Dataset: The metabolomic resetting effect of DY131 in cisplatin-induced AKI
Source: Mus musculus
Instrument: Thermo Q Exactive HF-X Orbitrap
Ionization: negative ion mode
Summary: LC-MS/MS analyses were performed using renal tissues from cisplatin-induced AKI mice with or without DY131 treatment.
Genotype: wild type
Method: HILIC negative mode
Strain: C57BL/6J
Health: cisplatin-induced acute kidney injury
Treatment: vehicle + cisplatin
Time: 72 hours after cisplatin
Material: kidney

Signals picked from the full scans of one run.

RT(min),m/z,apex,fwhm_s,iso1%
1.04,745.500,1.0e6,5,-
1.04,115.002,5.7e5,9,-
1.06,242.049,2.1e6,10,-
1.06,210.007,6.9e5,5,-
1.06,876.609,4.4e5,13,56
1.06,818.591,4.2e5,20,46
1.07,209.066,3.5e5,6,-
1.10,115.039,5.3e5,4,-
1.11,850.594,1.5e6,22,54
1.14,207.050,5.5e5,6,-
1.14,868.606,3.9e5,22,-
1.16,122.975,1.5e7,52,2
1.16,865.576,7.5e5,66,69
1.17,125.034,1.4e6,4,-
1.19,208.064,7.3e5,13,-
1.19,114.935,4.1e5,23,-
1.20,115.075,1.1e6,7,-
1.20,229.028,9.0e5,9,8
1.20,112.987,7.1e5,15,-
1.20,101.023,3.7e5,13,-
1.22,109.039,1.5e6,19,-
1.22,244.046,1.0e6,6,11
1.22,247.002,3.4e5,6,-
1.23,89.023,2.0e6,33,4
1.23,117.018,1.9e6,13,4
1.23,189.003,1.1e6,12,-
1.23,161.008,4.6e5,11,-
1.23,299.258,4.0e5,13,24
1.23,206.048,3.6e5,11,-
1.25,147.029,4.9e5,6,-
1.26,171.102,5.6e5,9,12
1.28,287.007,2.4e6,5,7
1.28,135.970,2.0e6,126,-
1.28,151.050,6.7e5,6,-
1.28,111.008,6.3e5,19,-
1.28,211.071,4.3e5,6,-
1.32,368.991,1.1e6,9,13
1.32,88.003,5.1e5,61,-
1.32,372.985,3.6e5,9,-
1.32,101.060,2.9e5,6,-
1.35,238.075,5.2e5,14,-
1.37,111.019,8.3e7,6,5
1.37,916.583,2.8e5,6,59
1.38,272.059,5.6e5,14,13
1.48,258.044,3.7e5,12,-
1.49,194.049,4.8e5,12,-
1.55,356.103,4.0e5,10,18
1.58,134.046,2.3e6,11,6
1.60,171.102,6.2e6,5,8
1.60,241.082,1.3e6,10,13
1.61,281.248,5.4e5,7,-
1.61,279.232,5.4e5,6,-
1.61,283.264,5.0e5,9,18
1.61,301.103,4.1e5,9,-
1.63,206.012,1.3e6,14,-
1.63,145.013,1.2e6,9,-
1.63,175.983,9.1e5,33,-
1.63,255.232,8.6e5,10,21
1.63,149.045,4.7e5,9,-
1.64,111.019,9.1e6,9,5
1.64,129.018,5.8e6,9,6
1.64,764.523,3.5e6,10,43
1.64,173.008,3.0e6,7,7
1.64,766.537,2.8e6,10,46
1.64,142.997,2.7e6,9,-
1.64,233.029,2.2e6,7,9
1.64,555.273,1.9e6,30,31
1.64,99.007,1.8e6,9,-
1.64,738.508,1.7e6,10,51
1.64,772.528,1.6e6,10,49
1.64,762.507,1.5e6,10,47
1.64,746.512,1.4e6,10,58
1.64,748.526,1.2e6,10,45
1.64,177.039,8.7e5,18,-
1.64,770.514,5.3e5,11,59
1.64,786.507,4.6e5,10,53
1.64,131.993,3.9e5,22,-
1.64,128.034,3.2e5,14,-
1.66,722.512,1.9e6,10,49
1.66,87.007,1.7e6,21,-
1.66,788.521,1.5e6,10,49
1.66,85.028,8.2e5,9,-
1.66,101.023,7.9e5,13,-
1.66,131.034,6.6e5,17,-
1.66,750.541,5.8e5,10,39
1.66,175.024,5.8e5,10,-
1.66,237.061,3.2e5,18,-
1.66,191.019,3.0e5,29,-
1.66,83.013,2.8e5,7,-
1.67,151.060,3.3e5,8,-
1.70,509.289,4.6e5,35,-
1.70,373.295,3.2e5,12,25
1.72,157.086,5.5e6,6,8
1.72,103.003,1.6e6,12,-
1.72,75.007,4.6e5,12,-
1.88,227.067,1.3e6,8,9
1.90,287.088,4.2e5,8,-
1.90,133.049,3.8e5,20,-
1.99,205.028,1.6e6,33,-
2.00,841.579,4.5e5,96,-
2.03,112.987,6.5e5,39,-
2.06,121.028,1.4e6,13,8
2.06,239.016,9.8e5,10,7
2.17,124.006,3.3e5,11,-
2.18,208.027,1.6e6,10,7
2.18,112.014,3.0e5,9,-
2.20,140.009,1.0e6,11,-
2.20,97.003,3.3e5,11,-
2.24,137.985,6.7e6,18,2
2.24,183.015,3.4e5,13,-
2.26,137.035,5.6e5,8,-
2.26,147.029,3.3e5,43,-
2.29,204.069,5.2e5,20,-
2.29,844.608,4.5e5,43,-
2.29,278.052,3.1e5,13,-
2.31,87.007,2.0e7,14,3
2.31,190.035,1.2e6,38,-
2.31,102.018,9.6e5,37,-
2.31,817.580,7.5e5,33,-
2.31,261.007,3.8e5,12,-
2.35,816.577,1.7e6,31,-
2.35,819.592,4.3e5,28,-
2.37,131.070,2.8e6,15,7
2.38,177.039,5.8e5,24,-
2.43,210.043,1.4e6,10,6
2.43,818.591,8.5e5,32,-
2.46,792.577,6.0e5,22,48
2.52,159.029,4.2e5,32,-
2.56,180.999,5.2e5,41,-
2.58,197.031,1.7e7,6,6
2.58,300.039,2.1e6,11,9
2.58,141.016,8.3e5,67,-
2.58,165.004,6.3e5,6,-
2.58,154.025,4.8e5,6,-
2.59,113.023,7.3e5,10,-
2.62,149.044,2.1e6,9,-
2.62,209.066,1.4e6,10,10
2.62,131.034,5.1e5,8,-
2.65,124.990,1.1e8,7,2
2.65,94.980,3.3e6,7,-
2.65,119.034,1.5e6,77,-
2.65,79.956,1.2e6,8,-
2.65,874.595,6.6e5,7,60
2.65,124.606,3.4e5,5,-
2.67,106.980,1.1e6,7,-
2.67,912.576,3.6e5,5,54
2.68,555.273,6.6e6,8,32
2.68,137.939,4.7e5,23,-
2.70,772.528,4.1e6,4,45
2.70,876.609,1.5e6,6,58
2.70,770.513,1.3e6,5,47
2.70,244.976,1.3e6,12,-
2.70,531.271,4.9e5,8,-
2.70,848.582,3.7e5,6,59
2.70,206.971,3.2e5,5,-
2.71,748.526,1.9e6,7,45
2.71,750.542,1.0e6,7,44
2.71,890.588,5.2e5,5,63
2.71,824.582,4.5e5,6,55
2.71,93.033,3.0e5,12,-
2.73,746.512,2.7e6,6,49
2.73,892.608,7.6e5,7,56
2.73,888.576,4.4e5,6,61
2.74,850.594,4.4e6,7,55
2.74,868.605,1.4e6,7,49
2.76,117.055,1.5e7,13,6
2.76,722.512,3.5e6,5,44
2.77,864.573,5.1e6,6,56
2.77,509.289,1.2e6,11,28
2.77,826.594,5.5e5,7,55
2.79,840.577,3.8e6,5,56
2.79,788.521,2.6e6,4,54
2.79,790.535,1.1e6,5,43
2.80,764.523,6.9e6,4,48
2.80,766.537,6.7e6,5,46
2.80,786.507,7.5e5,5,53
2.80,724.526,5.5e5,9,43
2.80,206.048,4.9e5,10,-
2.82,762.507,3.3e6,5,47
2.82,842.589,2.5e6,5,48
2.82,507.271,2.0e6,12,30
2.83,738.508,5.6e6,4,45
2.83,844.608,2.2e6,4,47
2.83,700.527,2.9e5,7,-
2.85,736.493,6.1e5,4,-
2.85,802.595,4.4e5,5,49
2.85,804.612,2.8e5,4,46
2.86,816.577,7.8e6,4,47
2.86,818.591,3.6e6,5,46
2.86,742.538,7.7e5,5,40
2.86,114.935,3.3e5,77,-
2.89,792.577,2.3e6,5,50
2.89,790.560,4.9e5,6,44
2.89,984.591,3.5e5,4,50
2.91,361.124,1.2e6,5,13
2.91,1000.623,4.3e5,6,55
2.92,243.061,1.1e8,6,9
2.92,110.024,8.1e6,6,-
2.92,303.083,7.6e6,6,12
2.92,111.019,7.2e6,8,5
